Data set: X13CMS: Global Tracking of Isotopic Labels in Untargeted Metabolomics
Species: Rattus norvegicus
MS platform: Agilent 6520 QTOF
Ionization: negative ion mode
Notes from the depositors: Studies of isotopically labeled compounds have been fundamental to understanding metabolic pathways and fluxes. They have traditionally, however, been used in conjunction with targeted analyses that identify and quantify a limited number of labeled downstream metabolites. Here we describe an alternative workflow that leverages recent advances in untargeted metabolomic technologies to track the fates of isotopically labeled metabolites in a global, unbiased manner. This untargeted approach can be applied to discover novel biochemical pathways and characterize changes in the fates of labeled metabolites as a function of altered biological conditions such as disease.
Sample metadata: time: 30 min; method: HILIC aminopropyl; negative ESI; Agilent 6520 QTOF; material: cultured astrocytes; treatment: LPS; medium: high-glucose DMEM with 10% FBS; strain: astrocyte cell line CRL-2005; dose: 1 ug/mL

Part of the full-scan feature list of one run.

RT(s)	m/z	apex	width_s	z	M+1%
320	339.195	3.1e3	13	-	-
321	381.163	5.2e3	6	-	-
321	576.246	2.7e3	7	-	-
322	251.198	5.7e3	34	-	-
323	421.277	1.1e4	30	1	27
323	833.508	4.9e3	85	-	-
323	382.104	2.9e3	12	-	-
324	483.288	6.7e3	67	-	-
324	524.271	2.8e3	13	-	-
325	407.284	9.4e3	4	-	-
325	883.524	8.4e3	183	-	-
326	478.302	1.2e4	44	-	-
326	504.346	4.3e3	37	-	-
326	271.226	4.0e3	26	-	-
327	429.222	1.1e4	36	1	26
328	256.057	1.2e4	72	-	-
328	249.160	7.4e3	37	-	-
328	216.034	6.3e3	69	-	-
328	262.070	3.1e3	36	-	-
329	419.260	3.1e3	15	-	-
330	533.108	4.3e3	21	-	-
331	451.284	5.6e3	49	-	-
331	382.108	3.4e3	7	-	-
332	559.219	2.5e3	9	-	-
333	523.236	6.3e3	42	-	-
333	144.101	4.8e3	79	-	-
333	524.261	3.2e3	8	-	-
333	74.025	2.8e3	14	-	-
334	343.171	3.4e3	7	-	-
334	165.019	3.3e3	46	-	-
336	261.056	1.5e4	73	-	-
338	295.227	4.6e3	30	-	-
338	401.146	3.1e3	16	-	-
338	258.056	4.5e3	68	-	-
338	343.166	3.2e3	7	-	-
339	293.047	8.3e3	33	-	-
339	68.996	4.0e3	18	-	-
339	349.228	3.2e3	19	-	-
340	484.173	5.1e3	32	-	-
340	360.229	3.4e3	9	-	-
340	383.074	2.9e3	12	-	-
342	251.096	3.4e3	27	-	-
343	449.284	5.4e3	16	-	-
343	457.268	5.4e3	29	-	-
343	475.285	4.7e3	46	-	-
343	555.264	3.5e3	35	-	-
343	226.095	2.8e3	8	-	-
344	511.292	2.8e3	4	-	-
345	447.291	4.2e3	47	-	-
345	627.361	3.3e3	20	-	-
345	323.188	3.0e3	12	-	-
348	298.112	6.4e3	68	-	-
348	861.539	6.2e3	94	-	-
348	887.551	3.6e3	77	-	-
349	182.065	3.9e3	8	-	-
350	95.010	1.1e4	69	-	-
350	291.071	8.6e3	69	-	-
350	238.038	7.3e3	15	-	-
350	480.277	7.1e3	8	-	-
350	99.006	3.3e3	34	-	-
350	226.095	3.1e3	5	-	-
351	448.133	9.8e3	47	-	-
351	324.166	3.0e3	7	-	-
352	277.140	7.3e3	34	-	-
352	282.019	4.5e3	19	-	-
353	401.144	3.8e3	24	-	-
353	649.172	2.8e3	11	-	-
354	301.215	7.2e3	40	-	-
354	221.076	3.1e3	8	-	-
355	125.023	1.1e4	81	-	-
355	457.204	7.8e3	30	-	-
355	529.204	4.3e3	21	-	-
356	119.975	5.4e3	12	-	-
357	163.051	4.7e3	79	-	-
357	862.542	3.6e3	78	-	-
358	886.542	4.6e3	84	-	-
358	183.026	3.3e3	24	-	-
359	75.009	6.3e3	71	-	-
360	283.078	1.1e4	79	-	-
360	171.026	6.6e3	70	-	-
360	222.095	3.1e3	33	-	-
361	510.268	6.4e3	18	-	-
361	177.039	4.4e3	75	-	-
362	225.065	7.6e3	75	-	-
362	269.085	6.9e3	54	-	-
362	199.041	3.9e3	11	-	-
362	321.079	3.4e3	43	-	-
362	286.108	3.2e3	40	-	-
362	507.285	2.9e3	22	-	-
363	509.287	1.5e4	67	-	-
363	196.009	8.4e3	15	-	-
363	273.059	5.2e3	61	-	-
363	221.079	3.7e3	28	-	-
363	226.098	3.1e3	13	-	-
364	85.029	1.3e4	78	-	-
364	280.101	1.2e4	79	-	-
364	510.255	7.5e3	14	-	-
364	553.204	7.0e3	32	-	-
364	43.020	6.3e3	72	-	-
364	226.016	4.8e3	12	-	-
364	401.151	3.6e3	10	-	-
365	72.018	7.6e3	71	-	-
365	555.244	3.2e3	6	-	-
366	465.322	3.6e3	14	-	-
366	145.044	3.1e3	13	-	-
367	269.134	1.3e4	24	-	-
367	244.107	4.2e3	6	-	-
367	263.086	4.0e3	8	-	-
368	489.233	5.0e3	19	-	-
368	115.037	4.4e3	65	-	-
368	393.243	3.8e3	21	-	-
368	142.048	3.7e3	50	-	-
368	449.269	1.3e4	30	1	34
368	213.962	5.6e3	12	-	-
369	333.088	9.5e3	23	-	-
369	325.158	3.0e3	6	-	-
370	102.029	6.2e3	82	-	-
371	298.242	2.8e3	18	-	-
372	309.168	7.6e3	23	-	-
372	491.274	4.1e3	21	-	-
372	473.240	4.0e3	23	-	-
373	629.205	1.1e4	36	-	-
373	451.278	4.2e3	11	-	-
373	270.214	4.0e3	31	-	-
373	237.069	2.8e3	8	-	-
374	555.237	3.1e3	15	-	-
375	383.113	4.8e3	15	-	-
376	243.063	4.9e3	5	-	-
376	630.211	3.9e3	25	-	-
376	402.157	2.9e3	17	-	-
376	310.158	2.9e3	5	-	-
376	391.146	2.6e3	12	-	-
377	480.313	1.4e4	38	-	-
377	176.043	3.2e3	22	-	-
377	373.141	2.7e3	5	-	-
377	631.221	2.7e3	14	-	-
378	176.090	9.2e3	62	-	-
378	190.956	5.3e3	12	-	-
378	363.146	5.1e3	22	-	-
378	301.213	5.1e3	14	-	-
378	450.150	5.0e3	21	-	-
378	520.337	4.2e3	22	-	-
378	438.307	2.5e3	8	-	-
379	219.043	5.3e3	26	-	-
380	203.052	1.1e4	22	-	-
380	465.330	4.7e3	27	-	-
381	387.118	6.9e3	26	-	-
382	294.091	2.8e3	14	-	-
382	308.982	6.6e3	10	-	-
382	239.996	5.6e3	11	-	-
382	347.992	3.2e3	8	-	-
383	483.293	4.0e3	8	-	-
383	373.152	3.5e3	6	-	-
383	238.089	3.2e3	19	-	-
383	510.283	3.0e3	9	-	-
383	293.047	2.9e3	6	-	-
383	142.046	2.7e3	9	-	-
384	633.212	6.1e3	23	-	-
384	389.134	3.4e3	17	-	-
385	138.019	7.2e3	15	-	-
385	312.986	5.6e3	11	-	-
385	267.028	3.7e3	6	-	-
385	249.037	2.7e3	4	-	-
385	226.017	2.6e3	9	-	-
386	265.027	1.2e4	10	-	-
386	145.031	8.0e3	17	-	-
386	304.043	3.6e3	8	-	-
386	327.103	3.5e3	18	-	-
387	269.037	9.3e3	6	-	-
388	269.082	1.1e4	9	-	-
388	293.173	1.1e4	48	-	-
388	267.075	5.2e3	12	-	-
388	301.255	3.8e3	13	-	-
388	330.174	3.7e3	33	-	-
389	125.021	5.9e3	15	-	-
389	331.116	5.0e3	15	-	-
389	413.193	4.9e3	23	-	-
390	406.162	6.0e3	29	-	-
391	393.138	8.9e3	24	-	-
391	124.990	7.5e3	12	-	-
393	138.054	6.9e3	18	-	-
394	212.000	9.5e3	12	-	-
394	347.105	7.2e3	9	-	-
395	348.126	1.3e4	27	-	-
396	357.147	1.0e4	30	-	-
396	269.086	8.6e3	10	-	-
396	537.210	5.1e3	34	-	-
398	108.044	7.6e3	21	-	-
398	455.290	6.7e3	23	-	-
398	559.222	6.9e3	20	-	-
398	254.048	6.1e3	16	-	-
398	350.142	5.1e3	17	-	-
401	339.113	7.2e3	22	-	-
402	385.250	1.2e4	20	-	-
403	223.049	1.2e4	39	-	-
404	484.327	7.1e3	25	-	-
405	378.124	8.3e3	22	-	-
405	612.180	6.2e3	13	-	-
406	430.217	8.8e3	13	-	-
406	353.145	6.2e3	14	-	-
409	481.221	1.2e4	12	-	-
409	125.044	6.5e3	8	-	-
409	303.105	6.3e3	5	-	-
411	295.131	9.1e3	8	-	-
412	634.164	1.0e4	30	-	-
413	469.342	1.5e4	66	-	-
413	159.039	1.3e4	29	-	-
413	291.038	9.6e3	6	-	-
413	125.050	7.1e3	11	-	-
415	338.067	1.1e4	34	-	-
416	344.121	8.1e3	25	-	-
418	483.309	1.4e4	33	-	-
421	353.037	8.8e3	31	-	-
422	247.099	1.5e4	30	-	-
422	133.991	1.3e4	11	-	-
423	885.539	1.4e4	20	-	-
425	253.142	1.5e4	10	-	-
426	883.525	9.8e3	11	-	-
427	73.027	8.4e3	142	-	-
430	314.163	8.6e3	36	-	-
436	499.260	8.4e3	7	-	-
445	62.987	8.4e3	8	-	-
446	63.993	1.3e4	18	-	-
446	272.066	1.2e4	15	-	-
448	171.137	1.2e4	16	-	-
449	335.105	9.6e3	5	-	-
450	333.090	1.2e4	5	-	-
450	516.187	1.2e4	4	-	-
450	359.190	1.0e4	5	-	-
450	173.116	9.4e3	4	-	-
450	137.024	9.2e3	4	-	-
451	455.289	9.2e3	4	-	-
452	361.129	8.5e3	14	-	-
452	338.146	7.7e3	9	-	-
458	314.160	1.5e4	39	-	-
459	281.113	9.9e3	6	-	-
459	439.171	8.9e3	5	-	-
460	499.315	1.1e4	15	-	-
461	313.230	1.3e4	19	-	-
461	261.179	1.1e4	22	-	-
461	73.023	9.3e3	16	-	-
466	143.105	1.4e4	8	-	-
467	303.108	1.0e4	109	-	-
467	300.108	8.6e3	4	-	-
470	305.116	1.1e4	122	-	-
470	501.319	1.1e4	5	-	-
471	275.106	1.3e4	148	-	-
472	463.236	1.4e4	15	-	-
472	277.152	1.4e4	14	-	-
472	357.213	1.3e4	8	-	-
472	331.160	8.8e3	5	-	-
473	319.106	1.3e4	7	-	-
474	319.173	8.9e3	10	-	-
475	615.225	1.5e4	5	-	-
476	501.211	1.2e4	8	-	-
480	263.025	1.3e4	8	-	-
491	520.174	1.5e4	24	-	-
492	513.151	1.3e4	19	-	-
492	125.048	9.5e3	40	-	-
498	233.090	1.3e4	19	-	-
500	490.182	1.1e4	15	-	-
501	515.170	8.3e3	7	-	-
504	120.041	1.1e4	224	-	-
504	94.038	1.1e4	135	-	-
505	240.079	1.4e4	150	-	-
506	45.026	1.5e4	141	-	-
508	387.118	1.2e4	87	-	-
509	125.050	8.8e3	8	-	-
512	300.098	9.1e3	34	-	-
513	104.035	1.1e4	137	-	-
514	125.047	8.3e3	23	-	-
518	73.023	9.4e3	61	-	-
527	145.031	7.8e3	28	-	-
530	214.095	5.6e3	7	-	-
532	115.039	5.4e3	255	-	-
533	76.039	5.5e3	35	-	-
535	60.043	4.3e3	8	-	-
537	85.029	4.0e3	16	-	-
539	265.996	1.2e4	34	-	-
540	263.997	1.1e4	36	-	-
541	168.066	4.1e3	36	-	-
542	262.994	4.0e3	20	-	-
543	367.126	6.0e3	4	-	-
544	264.052	4.2e3	38	-	-
544	558.213	4.0e3	27	-	-
546	415.235	4.0e3	22	-	-
547	332.091	3.3e3	8	-	-
548	348.143	5.0e3	51	-	-
550	225.064	2.7e3	8	-	-
552	91.052	6.1e3	6	-	-
552	262.078	3.3e3	9	-	-
553	103.004	7.7e3	35	-	-
554	87.018	4.2e3	14	-	-
554	326.140	2.8e3	8	-	-
557	289.089	6.6e3	36	-	-
557	115.074	4.4e3	33	-	-
557	226.074	3.1e3	28	-	-
558	353.148	7.4e3	68	-	-
558	262.072	3.1e3	5	-	-
559	392.168	4.2e3	38	-	-
560	75.010	3.1e3	11	-	-
563	215.032	4.4e3	159	-	-
565	291.004	3.4e3	15	-	-
565	249.082	4.3e3	77	-	-
566	554.166	3.1e3	10	-	-
567	354.126	4.9e3	78	-	-
567	347.146	4.1e3	54	-	-
567	262.074	4.1e3	29	-	-
569	326.141	3.0e3	8	-	-
570	146.081	1.4e4	98	-	-
570	559.194	5.9e3	66	-	-
573	367.107	1.2e4	52	-	-
574	538.189	1.4e4	49	-	-
574	103.054	1.2e4	59	-	-
574	295.161	3.8e3	40	-	-
577	368.111	3.7e3	30	-	-
578	435.139	6.9e3	67	-	-
578	539.192	5.1e3	48	-	-
579	247.082	5.4e3	16	-	-
580	377.150	6.5e3	46	-	-
582	212.077	5.1e3	4	-	-
582	392.164	3.0e3	6	-	-
582	226.074	2.9e3	43	-	-
583	270.204	3.6e3	35	-	-
584	448.144	4.9e3	63	-	-
585	299.102	4.2e3	42	-	-
589	258.074	4.4e3	82	-	-
589	281.079	3.9e3	20	-	-
589	110.975	2.8e3	27	-	-
590	404.153	2.5e3	8	-	-
591	391.133	3.8e3	59	-	-
591	260.986	3.6e3	23	-	-
592	73.028	3.3e3	56	-	-
594	422.184	5.6e3	77	-	-
595	558.215	2.6e3	14	-	-
596	298.147	2.9e3	8	-	-
596	204.062	6.0e3	83	-	-
597	466.156	4.8e3	57	1	43
597	262.086	3.2e3	11	-	-
597	457.111	3.0e3	22	-	-
599	281.146	7.0e3	36	-	-
602	157.033	2.7e3	7	-	-
602	95.980	2.5e3	19	-	-
603	201.100	4.3e3	58	-	-
603	332.091	3.2e3	31	-	-
603	579.384	2.5e3	30	-	-
604	359.118	2.9e3	34	-	-
605	387.132	2.7e3	27	-	-
606	270.062	3.5e3	32	-	-
606	269.084	2.9e3	36	-	-
608	459.147	4.0e3	49	-	-
608	353.137	3.6e3	24	-	-
608	257.108	3.1e3	26	-	-
610	297.135	8.7e3	52	-	-
610	301.150	1.5e4	76	-	-
610	280.083	7.1e3	60	-	-
610	298.145	4.2e3	58	-	-
610	281.083	3.4e3	9	-	-
610	262.096	3.2e3	19	-	-
610	319.105	3.0e3	23	-	-
611	145.030	6.4e3	63	-	-
612	173.018	4.9e3	32	-	-
613	200.079	7.5e3	47	-	-
613	213.079	5.5e3	8	-	-
613	158.034	2.9e3	35	-	-
613	227.199	2.8e3	57	-	-
615	198.073	1.1e4	169	-	-
615	324.134	4.8e3	50	-	-
617	269.144	4.3e3	50	-	-
617	170.996	3.6e3	38	-	-
617	294.092	2.5e3	10	-	-
618	354.117	2.6e3	9	-	-
619	333.104	8.3e3	4	-	-
620	213.075	5.6e3	46	-	-
620	156.063	4.0e3	169	-	-
620	141.980	2.9e3	31	-	-
624	366.126	2.9e3	8	-	-
626	374.128	3.5e3	5	-	-
627	343.152	2.5e3	7	-	-
629	332.146	3.4e3	16	-	-
634	244.092	3.6e3	22	-	-
634	247.075	3.6e3	9	-	-
634	214.060	2.8e3	12	-	-
636	242.050	9.9e3	121	-	-
636	263.067	3.6e3	53	-	-
637	355.063	8.7e3	63	-	-
637	44.999	2.6e3	48	-	-
637	217.034	2.6e3	17	-	-
638	346.134	3.4e3	8	-	-
638	309.117	2.9e3	22	-	-
640	356.106	9.1e3	54	-	-
640	294.085	4.9e3	39	-	-
640	256.133	3.6e3	30	-	-
641	281.129	3.2e3	8	-	-
643	232.051	1.4e4	48	-	-
644	287.217	2.5e3	17	-	-
645	91.053	6.7e3	79	-	-
645	213.066	3.9e3	76	-	-
646	233.148	1.1e4	76	-	-
647	265.121	6.4e3	60	-	-
